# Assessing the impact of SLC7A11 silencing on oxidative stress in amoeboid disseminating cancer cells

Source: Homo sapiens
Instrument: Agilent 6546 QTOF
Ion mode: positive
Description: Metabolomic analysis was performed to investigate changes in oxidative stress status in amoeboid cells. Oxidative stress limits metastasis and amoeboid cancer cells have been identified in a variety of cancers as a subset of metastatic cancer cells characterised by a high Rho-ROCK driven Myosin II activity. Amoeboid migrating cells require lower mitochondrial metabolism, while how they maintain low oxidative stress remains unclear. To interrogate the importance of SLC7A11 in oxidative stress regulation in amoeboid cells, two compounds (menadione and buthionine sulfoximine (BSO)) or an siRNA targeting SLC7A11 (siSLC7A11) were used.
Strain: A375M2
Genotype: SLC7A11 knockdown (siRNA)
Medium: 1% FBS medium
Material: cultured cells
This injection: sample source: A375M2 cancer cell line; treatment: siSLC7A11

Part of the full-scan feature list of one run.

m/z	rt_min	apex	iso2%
387.138	15.96	6.1e3	-
272.256	16.01	1.9e4	-
102.090	16.01	9.2e3	-
244.225	16.01	6.2e3	-
402.318	16.04	1.8e4	-
563.372	16.04	1.4e4	-
329.314	16.04	8.8e3	-
469.180	16.06	9.5e3	-
288.288	16.06	6.3e3	-
342.384	16.06	6.2e3	-
273.107	16.08	2.4e4	-
339.287	16.08	5.6e3	-
348.849	16.08	5.5e3	-
664.196	16.09	6.7e3	-
341.386	16.11	1.6e4	-
337.319	16.11	1.5e4	-
524.295	16.11	1.1e4	-
546.276	16.11	1.0e4	-
475.322	16.11	7.7e3	-
277.251	16.14	2.5e4	-
410.371	16.14	1.3e4	-
326.376	16.16	2.3e4	-
309.082	16.18	8.5e3	-
389.280	16.21	6.1e3	-
270.277	16.24	2.1e4	-
538.248	16.24	1.7e4	-
455.222	16.28	2.6e4	8
271.186	16.28	1.9e4	-
380.324	16.28	5.5e3	-
434.332	16.29	1.4e4	-
317.150	16.29	1.2e4	-
628.197	16.29	8.0e3	-
342.371	16.31	1.5e4	-
486.163	16.31	1.2e4	-
283.272	16.31	7.4e3	-
310.157	16.34	1.2e4	-
311.159	16.34	6.6e3	-
302.303	16.36	8.7e3	-
417.279	16.36	6.2e3	-
340.355	16.38	2.1e4	-
348.323	16.38	6.1e3	-
355.329	16.39	2.0e4	-
338.127	16.39	8.4e3	-
353.148	16.39	6.9e3	-
331.166	16.39	6.2e3	-
390.306	16.41	1.3e4	-
329.314	16.41	1.2e4	-
351.298	16.41	1.1e4	-
262.142	16.41	8.2e3	-
369.344	16.41	8.0e3	-
277.178	16.43	2.3e4	-
339.152	16.43	1.8e4	-
268.262	16.43	7.7e3	-
107.085	16.43	6.4e3	-
228.267	16.43	5.9e3	-
325.103	16.43	5.8e3	-
374.161	16.43	5.3e3	-
346.308	16.43	5.2e3	-
313.319	16.44	7.3e3	-
342.370	16.46	1.8e4	-
244.262	16.48	6.3e3	-
475.322	16.49	6.8e3	-
648.223	16.49	6.6e3	-
272.293	16.53	9.0e3	-
301.253	16.54	9.4e3	-
482.392	16.59	2.0e4	-
282.277	16.59	8.8e3	-
504.373	16.61	1.0e4	-
437.190	16.61	6.7e3	-
504.374	16.63	1.2e4	-
489.300	16.63	1.0e4	20
409.144	16.63	1.0e4	-
419.238	16.63	5.4e3	-
453.164	16.63	5.2e3	-
483.395	16.64	8.7e3	-
286.308	16.64	6.2e3	-
118.085	16.64	5.5e3	-
327.118	16.66	6.8e3	-
769.297	16.68	9.7e3	-
769.307	16.68	6.8e3	-
342.298	16.69	5.7e3	-
323.303	16.69	5.4e3	-
447.124	16.71	8.0e3	-
341.357	16.71	6.8e3	-
367.329	16.71	5.4e3	-
270.277	16.73	1.8e4	-
114.090	16.73	1.2e4	-
268.272	16.73	5.9e3	-
429.077	16.73	5.3e3	-
372.118	16.74	1.2e4	-
348.324	16.74	7.8e3	-
547.353	16.74	6.4e3	-
299.181	16.78	1.2e4	-
335.216	16.78	5.2e3	-
104.106	16.79	9.8e3	-
445.179	16.79	8.2e3	-
464.381	16.79	6.9e3	-
249.155	16.79	6.0e3	-
429.237	16.81	8.4e3	-
267.278	16.81	6.8e3	-
